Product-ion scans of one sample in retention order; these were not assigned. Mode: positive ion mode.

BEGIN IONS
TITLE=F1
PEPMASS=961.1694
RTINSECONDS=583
117.091 49
190.901 49
337.109 86
957.321 62
957.685 52
958.187 190
958.687 157
959.194 240
959.658 152
961.164 999
END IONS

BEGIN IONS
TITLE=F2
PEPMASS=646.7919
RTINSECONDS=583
81.030 72
99.080 47
115.076 36
117.090 134
175.133 91
186.124 61
271.155 36
337.105 999
338.110 69
644.020 35
END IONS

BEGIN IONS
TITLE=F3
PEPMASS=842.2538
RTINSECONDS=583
99.079 166
305.868 119
337.103 341
447.293 119
783.530 149
784.202 224
839.928 260
840.271 289
840.591 717
842.252 999
END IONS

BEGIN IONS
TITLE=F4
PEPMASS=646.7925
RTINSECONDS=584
81.031 61
87.044 65
117.090 164
175.128 88
186.122 55
233.174 60
247.833 57
286.858 74
337.106 999
338.105 63
END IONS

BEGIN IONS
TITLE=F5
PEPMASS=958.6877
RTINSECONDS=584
81.033 231
87.043 162
99.082 287
117.092 317
175.132 353
337.104 277
956.225 214
956.702 495
957.169 297
958.692 999
END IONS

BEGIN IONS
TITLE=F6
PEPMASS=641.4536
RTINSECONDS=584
108.085 200
117.091 999
175.132 522
186.127 256
227.821 266
331.222 292
365.137 231
503.320 292
604.414 220
637.671 205
END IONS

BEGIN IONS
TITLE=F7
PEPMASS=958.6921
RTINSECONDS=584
87.044 156
117.092 172
186.125 185
233.179 133
337.104 183
873.620 117
956.234 117
957.005 154
957.180 123
958.690 999
END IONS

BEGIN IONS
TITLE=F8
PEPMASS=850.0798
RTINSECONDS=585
175.137 105
206.146 71
337.108 86
365.129 85
846.584 96
846.908 67
847.097 168
847.598 320
848.105 203
850.075 999
END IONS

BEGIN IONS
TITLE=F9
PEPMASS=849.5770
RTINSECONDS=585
235.158 72
293.699 69
805.538 90
826.566 125
845.601 87
846.065 76
846.578 118
847.100 370
847.591 254
849.573 999
END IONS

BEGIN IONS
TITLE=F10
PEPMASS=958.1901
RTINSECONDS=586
87.045 249
117.090 375
157.123 174
175.129 192
337.100 174
365.139 174
936.649 222
937.139 126
954.364 150
958.193 999
END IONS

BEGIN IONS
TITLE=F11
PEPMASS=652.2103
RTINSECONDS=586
337.105 999
338.110 222
339.111 39
648.446 186
648.779 218
649.106 128
649.449 60
END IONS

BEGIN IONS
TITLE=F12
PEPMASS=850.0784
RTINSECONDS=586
87.046 95
337.107 112
365.131 64
826.564 108
827.083 75
827.572 61
847.098 343
847.602 221
848.100 264
850.073 999
END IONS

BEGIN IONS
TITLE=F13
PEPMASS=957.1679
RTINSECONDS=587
87.045 999
117.092 674
158.965 290
337.099 370
936.642 270
937.137 420
937.638 360
953.673 305
954.587 265
957.162 724
END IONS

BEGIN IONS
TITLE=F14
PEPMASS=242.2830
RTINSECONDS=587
105.023 359
107.968 406
149.020 359
155.105 359
164.992 281
184.894 999
185.999 390
192.876 359
233.896 375
238.882 578
END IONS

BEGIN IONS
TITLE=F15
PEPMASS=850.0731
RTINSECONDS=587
99.080 62
826.587 64
827.073 162
846.577 70
847.093 236
847.534 70
847.602 260
848.089 100
848.121 111
850.078 999
END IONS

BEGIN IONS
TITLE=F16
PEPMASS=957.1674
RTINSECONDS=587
81.033 432
87.043 899
117.094 378
157.123 246
203.126 250
331.210 239
936.636 342
937.130 275
938.143 271
957.162 999
END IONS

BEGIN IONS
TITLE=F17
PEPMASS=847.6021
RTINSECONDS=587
99.080 230
157.122 537
337.108 253
826.564 260
843.567 563
844.053 999
844.591 783
845.091 840
845.583 456
847.594 550
END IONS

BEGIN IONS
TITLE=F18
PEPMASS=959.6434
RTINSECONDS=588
87.044 85
337.103 55
936.640 78
937.130 99
937.663 36
955.687 36
957.166 345
957.312 46
957.668 408
959.645 999
END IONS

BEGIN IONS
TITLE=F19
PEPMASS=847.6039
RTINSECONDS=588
175.130 228
826.576 266
827.072 242
843.252 301
843.552 638
844.062 524
844.576 999
845.085 784
845.589 513
847.602 635
END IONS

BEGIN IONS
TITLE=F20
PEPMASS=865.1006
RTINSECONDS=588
190.903 236
365.137 160
434.793 155
861.248 236
861.565 186
862.122 304
862.616 158
863.123 153
863.579 514
865.095 999
END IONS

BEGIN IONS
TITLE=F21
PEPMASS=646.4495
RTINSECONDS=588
87.047 91
157.123 72
186.126 155
244.159 76
247.831 134
305.874 174
337.105 999
338.111 108
429.287 77
641.134 68
END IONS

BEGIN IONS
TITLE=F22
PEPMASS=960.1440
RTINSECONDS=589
87.045 98
475.297 20
936.637 52
937.136 41
937.649 35
957.167 323
957.667 303
958.001 29
958.174 251
960.145 999
END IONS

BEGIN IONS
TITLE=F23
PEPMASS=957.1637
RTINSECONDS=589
87.044 600
175.132 253
203.125 227
337.113 191
936.634 508
937.133 347
937.651 260
954.686 180
955.194 422
957.161 999
END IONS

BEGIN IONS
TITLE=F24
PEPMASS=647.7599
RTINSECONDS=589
81.030 38
117.089 43
200.123 35
229.147 38
244.163 56
267.178 36
337.104 999
338.109 224
389.252 41
647.758 204
END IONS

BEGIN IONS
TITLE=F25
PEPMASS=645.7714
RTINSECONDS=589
81.032 254
117.091 264
186.125 249
200.124 259
215.154 196
229.143 297
247.835 186
337.106 999
642.483 186
645.771 285
END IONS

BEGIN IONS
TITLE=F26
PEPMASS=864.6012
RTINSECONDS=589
337.105 92
365.139 104
860.590 113
860.919 202
861.244 115
861.597 149
861.924 170
862.130 101
862.627 131
864.598 999
END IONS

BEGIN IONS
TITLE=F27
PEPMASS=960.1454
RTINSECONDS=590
87.044 68
145.089 19
936.641 38
937.141 71
937.657 30
957.160 224
957.664 327
958.090 26
958.173 188
960.142 999
END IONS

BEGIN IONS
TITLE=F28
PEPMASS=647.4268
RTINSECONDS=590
87.043 36
117.090 34
337.104 999
338.107 103
385.236 41
389.252 34
417.251 34
633.426 34
645.766 46
647.430 521
END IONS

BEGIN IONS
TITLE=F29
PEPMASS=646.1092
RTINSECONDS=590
81.032 130
87.044 249
186.128 95
200.118 72
229.144 67
230.153 61
257.163 75
337.104 999
365.124 60
365.222 65
END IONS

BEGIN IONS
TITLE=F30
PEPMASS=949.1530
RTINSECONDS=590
87.043 999
101.097 236
117.089 174
175.133 326
200.118 177
233.176 304
244.166 267
258.164 375
899.281 177
911.640 208
END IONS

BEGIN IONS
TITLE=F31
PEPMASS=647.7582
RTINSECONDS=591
81.031 54
87.044 68
117.090 93
200.124 42
337.105 999
338.110 115
645.770 34
646.109 80
647.761 427
END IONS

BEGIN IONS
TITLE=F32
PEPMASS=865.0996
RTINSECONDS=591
87.043 142
365.142 75
860.908 178
860.931 166
861.265 191
862.129 158
862.622 154
863.112 133
863.590 235
865.099 999
END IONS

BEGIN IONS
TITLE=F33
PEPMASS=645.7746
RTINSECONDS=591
81.032 184
87.044 740
157.121 191
229.143 308
257.164 230
337.106 999
338.104 234
341.196 244
643.776 195
645.767 301
END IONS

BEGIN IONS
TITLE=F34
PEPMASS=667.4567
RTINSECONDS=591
81.032 123
87.040 98
101.017 134
287.176 104
337.100 169
495.258 112
648.205 123
660.147 120
664.476 104
667.454 999
END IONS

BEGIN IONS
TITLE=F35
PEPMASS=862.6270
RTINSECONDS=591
87.041 349
99.079 204
117.093 193
842.906 230
858.627 260
858.945 219
859.260 264
860.250 802
860.585 999
860.912 865
END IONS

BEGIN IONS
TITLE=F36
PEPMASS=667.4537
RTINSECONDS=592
87.044 75
117.091 59
337.099 71
365.135 99
647.760 64
648.660 61
664.423 60
665.115 129
665.183 65
667.453 999
END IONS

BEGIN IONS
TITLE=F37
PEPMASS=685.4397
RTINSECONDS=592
117.091 142
253.843 145
258.162 200
267.181 194
366.142 164
458.807 136
682.471 157
682.823 139
683.447 173
685.435 999
END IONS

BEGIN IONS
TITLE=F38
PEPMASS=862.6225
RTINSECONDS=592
157.122 246
337.100 166
858.585 479
858.929 430
859.647 357
860.178 173
860.253 999
860.590 853
860.917 968
862.620 704
END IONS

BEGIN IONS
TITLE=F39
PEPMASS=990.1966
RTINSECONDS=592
87.043 104
337.105 155
939.657 112
960.157 173
960.649 165
987.223 140
987.678 216
988.216 135
988.675 287
990.192 999
END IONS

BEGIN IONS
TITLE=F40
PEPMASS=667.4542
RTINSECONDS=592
87.043 108
200.120 101
233.174 82
244.163 107
313.193 84
337.108 105
665.471 97
665.809 189
665.945 136
667.453 999
END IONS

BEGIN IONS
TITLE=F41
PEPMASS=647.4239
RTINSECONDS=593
81.030 36
87.045 82
337.106 999
338.110 161
645.771 48
647.430 458
END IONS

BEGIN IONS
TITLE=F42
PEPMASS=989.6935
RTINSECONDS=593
81.029 130
117.091 137
174.850 100
337.089 107
930.193 105
960.626 98
987.209 379
987.263 149
987.728 207
989.683 999
END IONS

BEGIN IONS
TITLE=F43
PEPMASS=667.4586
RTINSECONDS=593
81.032 72
117.093 123
215.145 131
244.165 93
247.833 71
273.191 95
389.251 75
665.479 90
665.792 104
667.458 999
END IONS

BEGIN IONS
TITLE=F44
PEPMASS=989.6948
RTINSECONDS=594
87.046 166
337.106 250
365.135 159
901.601 115
903.119 135
960.678 104
986.684 190
987.208 287
987.706 241
989.690 999
END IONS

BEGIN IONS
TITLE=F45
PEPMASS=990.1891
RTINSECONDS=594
117.091 97
337.107 111
365.136 89
986.211 141
986.685 141
987.212 139
987.702 281
988.197 145
988.660 438
990.194 999
END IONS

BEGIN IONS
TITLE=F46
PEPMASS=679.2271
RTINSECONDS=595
337.104 409
338.108 77
365.136 999
366.142 171
367.147 35
677.405 135
END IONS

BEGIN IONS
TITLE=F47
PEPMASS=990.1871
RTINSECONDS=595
117.090 29
337.100 80
938.983 30
986.684 42
986.768 28
987.218 190
987.709 168
988.220 97
988.661 243
990.192 999
END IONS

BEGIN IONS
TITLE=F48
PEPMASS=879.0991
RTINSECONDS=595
215.154 165
337.111 201
757.507 176
855.579 123
874.588 142
876.118 419
876.275 131
876.619 259
877.118 145
879.110 999
END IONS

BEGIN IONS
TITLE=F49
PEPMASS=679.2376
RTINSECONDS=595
337.106 512
338.104 94
365.136 999
366.140 226
677.404 106
END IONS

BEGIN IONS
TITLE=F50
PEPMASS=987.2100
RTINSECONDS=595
175.129 732
337.100 999
348.782 803
846.044 642
903.132 749
959.643 696
965.665 821
979.188 660
983.132 696
983.371 660
END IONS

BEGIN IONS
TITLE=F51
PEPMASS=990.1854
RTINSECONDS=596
960.672 35
965.649 38
986.200 79
986.682 70
987.212 195
987.627 35
987.707 224
988.216 121
988.664 289
990.190 999
END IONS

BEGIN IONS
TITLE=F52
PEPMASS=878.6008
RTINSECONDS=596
203.133 83
337.105 100
365.131 68
855.611 62
875.115 63
875.178 59
876.121 182
876.624 211
876.876 77
878.591 999
END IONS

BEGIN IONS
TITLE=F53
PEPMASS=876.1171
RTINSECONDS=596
87.043 218
429.279 161
855.594 251
856.083 142
872.578 594
873.080 999
873.589 997
874.094 412
874.610 272
876.110 405
END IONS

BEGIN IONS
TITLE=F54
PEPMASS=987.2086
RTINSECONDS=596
81.031 518
87.044 261
117.078 272
117.092 356
203.129 293
382.984 246
966.175 298
984.221 241
984.716 366
987.203 999
END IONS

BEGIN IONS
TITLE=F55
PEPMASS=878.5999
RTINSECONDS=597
337.106 143
853.579 76
855.596 123
856.101 147
858.583 89
874.623 233
876.029 93
876.125 214
876.634 280
878.599 999
END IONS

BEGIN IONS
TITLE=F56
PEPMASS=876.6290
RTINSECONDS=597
337.108 182
826.569 130
849.557 214
855.598 195
872.583 343
873.086 999
873.608 413
874.107 484
874.611 300
876.636 415
END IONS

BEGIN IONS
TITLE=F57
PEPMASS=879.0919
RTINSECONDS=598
87.047 47
337.110 110
855.591 60
856.098 67
856.602 67
876.116 249
876.209 50
876.614 340
877.114 125
879.096 999
END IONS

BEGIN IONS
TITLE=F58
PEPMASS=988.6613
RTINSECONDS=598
81.032 95
87.041 132
175.131 57
261.171 105
337.103 71
965.641 91
966.660 89
986.187 301
986.676 298
988.660 999
END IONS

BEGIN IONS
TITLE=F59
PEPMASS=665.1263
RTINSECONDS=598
99.082 657
117.088 563
175.133 999
186.121 664
228.818 463
233.174 463
313.198 603
438.287 490
661.416 456
663.412 510
END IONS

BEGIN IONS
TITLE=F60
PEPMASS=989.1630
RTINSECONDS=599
87.043 93
175.132 40
337.116 61
937.640 32
965.652 59
966.168 41
986.176 205
986.688 284
987.200 244
989.165 999
END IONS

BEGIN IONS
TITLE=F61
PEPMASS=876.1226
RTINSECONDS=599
337.102 189
563.377 194
856.601 202
872.579 779
872.968 167
873.067 481
873.596 999
874.096 420
874.609 367
876.127 537
END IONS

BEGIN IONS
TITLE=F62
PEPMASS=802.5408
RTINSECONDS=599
87.046 225
117.089 135
200.120 200
365.991 128
799.540 143
800.042 198
800.558 285
800.604 215
800.884 463
802.539 999
END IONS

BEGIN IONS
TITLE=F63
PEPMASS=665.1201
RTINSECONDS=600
81.032 608
117.091 999
175.132 494
186.119 726
215.151 556
305.871 319
496.332 309
661.962 366
663.462 773
665.118 808
END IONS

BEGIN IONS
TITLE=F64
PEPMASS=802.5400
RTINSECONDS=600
87.043 488
101.101 217
337.097 171
338.100 158
345.231 155
799.236 165
799.548 191
800.560 425
800.882 728
802.540 999
END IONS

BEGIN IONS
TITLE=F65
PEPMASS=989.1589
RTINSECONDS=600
87.045 81
117.093 32
261.168 32
965.646 43
966.161 75
966.665 35
986.181 238
986.683 266
987.193 180
989.160 999
END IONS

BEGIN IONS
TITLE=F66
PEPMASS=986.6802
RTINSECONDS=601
87.044 257
175.134 157
229.135 157
707.444 132
965.658 387
966.154 422
966.662 141
983.693 166
984.700 141
986.682 999
END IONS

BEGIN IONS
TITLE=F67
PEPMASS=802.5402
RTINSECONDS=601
87.044 199
117.092 65
337.106 96
429.290 74
787.195 77
799.228 86
800.057 117
800.542 306
800.890 145
802.536 999
END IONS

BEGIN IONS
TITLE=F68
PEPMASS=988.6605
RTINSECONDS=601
87.044 128
175.132 25
337.102 34
965.643 37
966.165 42
966.684 31
984.706 24
986.187 317
986.686 340
988.661 999
END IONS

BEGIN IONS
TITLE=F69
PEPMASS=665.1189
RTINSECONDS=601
81.031 469
87.046 455
117.090 646
200.122 627
258.162 553
267.175 423
273.186 637
302.208 539
651.438 409
665.119 999
END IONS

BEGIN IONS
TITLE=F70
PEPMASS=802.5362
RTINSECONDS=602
87.043 131
200.121 146
255.153 94
759.521 89
798.873 109
799.562 148
800.048 88
800.556 318
800.877 237
802.542 999
END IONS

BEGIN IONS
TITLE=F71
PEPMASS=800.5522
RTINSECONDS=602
81.032 542
87.045 999
233.173 607
329.896 314
337.108 378
365.132 278
567.860 285
775.114 271
798.200 293
800.549 342
END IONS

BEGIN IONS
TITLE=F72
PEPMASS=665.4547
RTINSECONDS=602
81.031 360
87.043 999
117.090 434
186.121 393
200.122 373
203.130 262
244.164 404
563.368 316
663.474 256
665.453 666
END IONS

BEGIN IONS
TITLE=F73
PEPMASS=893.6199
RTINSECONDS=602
157.120 165
273.192 118
337.101 174
365.266 131
744.857 125
840.562 143
864.598 121
890.144 134
891.630 227
893.619 999
END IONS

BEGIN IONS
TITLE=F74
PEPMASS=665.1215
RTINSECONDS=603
81.031 443
87.043 849
117.090 705
203.130 506
244.166 599
305.868 425
365.134 481
651.434 524
651.768 587
665.119 999
END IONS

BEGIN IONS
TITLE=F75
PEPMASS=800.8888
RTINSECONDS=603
87.047 999
233.177 356
337.100 612
356.217 418
744.173 375
765.483 393
797.274 306
797.560 312
797.863 319
799.238 518
END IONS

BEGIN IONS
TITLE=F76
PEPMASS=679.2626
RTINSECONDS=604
337.107 512
338.107 104
365.137 999
366.141 269
676.124 37
676.457 32
676.790 31
677.407 192
END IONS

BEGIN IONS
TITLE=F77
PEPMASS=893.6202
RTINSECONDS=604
235.164 114
337.104 82
365.144 71
467.311 67
823.521 74
840.821 69
883.668 71
891.138 98
891.644 179
893.624 999
END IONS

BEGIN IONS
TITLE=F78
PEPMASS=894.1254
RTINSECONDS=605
99.081 157
175.137 125
215.151 220
337.110 171
525.347 133
815.569 133
872.600 162
891.152 128
891.646 241
894.125 999
END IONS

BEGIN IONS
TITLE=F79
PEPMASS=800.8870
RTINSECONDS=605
81.032 351
87.044 999
117.089 417
145.087 324
203.130 357
316.206 450
783.545 344
796.539 331
799.223 304
800.887 933
END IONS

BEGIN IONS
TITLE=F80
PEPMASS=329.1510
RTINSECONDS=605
90.976 999
149.045 277
158.958 415
161.027 327
184.891 247
207.124 237
253.896 277
263.897 237
305.984 336
308.237 277
END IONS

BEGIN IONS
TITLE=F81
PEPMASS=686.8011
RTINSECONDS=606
117.092 217
216.924 151
273.193 225
409.283 203
480.320 170
667.783 247
683.426 225
683.951 376
684.956 155
686.803 999
END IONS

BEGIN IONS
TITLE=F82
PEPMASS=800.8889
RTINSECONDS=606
87.042 962
139.073 279
203.130 463
313.195 357
539.846 331
705.437 347
707.452 268
787.868 268
798.879 273
800.895 999
END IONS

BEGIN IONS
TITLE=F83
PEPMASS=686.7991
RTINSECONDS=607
81.034 89
87.044 128
117.093 119
215.149 129
267.171 116
337.107 93
684.475 113
684.828 149
685.149 184
686.798 999
END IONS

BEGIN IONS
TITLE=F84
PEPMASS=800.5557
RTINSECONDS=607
87.044 338
158.963 202
200.123 319
229.145 280
293.850 194
538.847 268
689.443 210
786.844 260
798.899 221
800.549 999
END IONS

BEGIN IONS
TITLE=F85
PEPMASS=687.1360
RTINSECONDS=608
101.096 69
117.094 157
233.177 73
247.831 94
337.105 75
683.443 90
684.799 62
685.353 69
685.434 643
687.137 999
END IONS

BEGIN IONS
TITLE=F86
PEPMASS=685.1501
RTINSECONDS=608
117.091 709
244.170 400
247.830 535
302.211 316
337.102 922
339.109 380
366.137 335
683.421 825
683.486 380
685.143 999
END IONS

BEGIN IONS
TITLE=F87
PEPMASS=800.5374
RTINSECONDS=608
81.030 359
87.044 999
145.090 359
200.120 512
203.130 461
229.136 391
337.105 397
345.231 704
797.567 506
798.898 352
END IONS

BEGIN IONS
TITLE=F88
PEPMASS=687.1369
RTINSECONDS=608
87.045 83
117.090 208
215.148 103
684.456 75
684.487 79
684.771 57
684.820 69
685.146 80
685.437 910
687.139 999
END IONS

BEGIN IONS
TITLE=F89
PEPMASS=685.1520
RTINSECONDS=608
81.031 491
99.080 458
117.092 999
206.139 491
367.139 425
371.249 408
679.127 508
682.469 516
683.431 899
685.151 541
END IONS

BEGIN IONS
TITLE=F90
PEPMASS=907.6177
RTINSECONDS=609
87.045 269
117.093 192
337.101 151
885.125 157
903.127 192
903.623 124
904.147 180
905.146 420
905.633 414
907.612 999
END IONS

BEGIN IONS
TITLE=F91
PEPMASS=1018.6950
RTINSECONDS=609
87.043 138
175.132 107
625.412 91
931.109 158
937.135 91
989.669 85
1015.208 210
1016.211 303
1016.712 149
1018.698 999
END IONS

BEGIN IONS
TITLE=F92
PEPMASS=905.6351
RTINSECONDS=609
175.137 231
337.104 404
365.135 274
885.120 278
901.602 743
902.096 800
902.624 999
903.113 530
903.625 379
905.644 361
END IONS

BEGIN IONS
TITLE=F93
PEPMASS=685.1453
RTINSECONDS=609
81.030 999
87.043 587
99.081 412
157.121 519
175.132 418
186.126 384
257.160 406
365.136 440
683.434 451
685.153 564
END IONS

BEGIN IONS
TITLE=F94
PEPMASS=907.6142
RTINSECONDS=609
337.108 276
872.600 117
884.599 112
885.618 140
903.618 223
904.394 144
904.618 193
905.122 263
905.638 348
907.620 999
END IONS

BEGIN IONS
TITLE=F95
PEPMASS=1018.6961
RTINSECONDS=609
87.044 60
117.091 66
988.665 70
989.101 60
995.202 89
1015.209 100
1015.693 138
1016.231 121
1016.720 169
1018.700 999
END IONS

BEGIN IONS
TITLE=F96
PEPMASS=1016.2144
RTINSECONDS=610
87.043 843
117.093 324
337.097 357
871.849 266
930.609 500
931.615 260
994.674 460
995.680 344
1011.833 279
1016.212 999
END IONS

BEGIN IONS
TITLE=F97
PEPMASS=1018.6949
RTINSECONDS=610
87.041 135
994.681 80
995.179 160
995.674 87
1015.217 77
1015.706 188
1016.029 64
1016.211 142
1016.707 107
1018.688 999
END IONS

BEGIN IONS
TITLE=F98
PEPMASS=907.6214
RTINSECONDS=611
157.124 144
177.111 84
337.109 95
863.557 99
885.128 113
903.615 99
904.622 87
905.132 265
905.648 283
907.621 999
END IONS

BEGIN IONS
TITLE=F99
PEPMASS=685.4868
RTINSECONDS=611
81.031 759
87.044 849
117.091 999
175.132 694
215.148 539
233.174 454
244.167 504
273.187 444
366.143 444
683.442 629
END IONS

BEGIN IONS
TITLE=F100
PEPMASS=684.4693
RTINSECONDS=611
81.032 430
87.044 430
117.090 943
175.137 360
186.121 518
215.144 420
365.135 471
367.145 401
680.965 434
684.469 999
END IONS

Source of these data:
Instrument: maXis
Sample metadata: run type: pooled QC
Project: Danone fermentation study
Keywords: fecal, fermentation, fermented foods
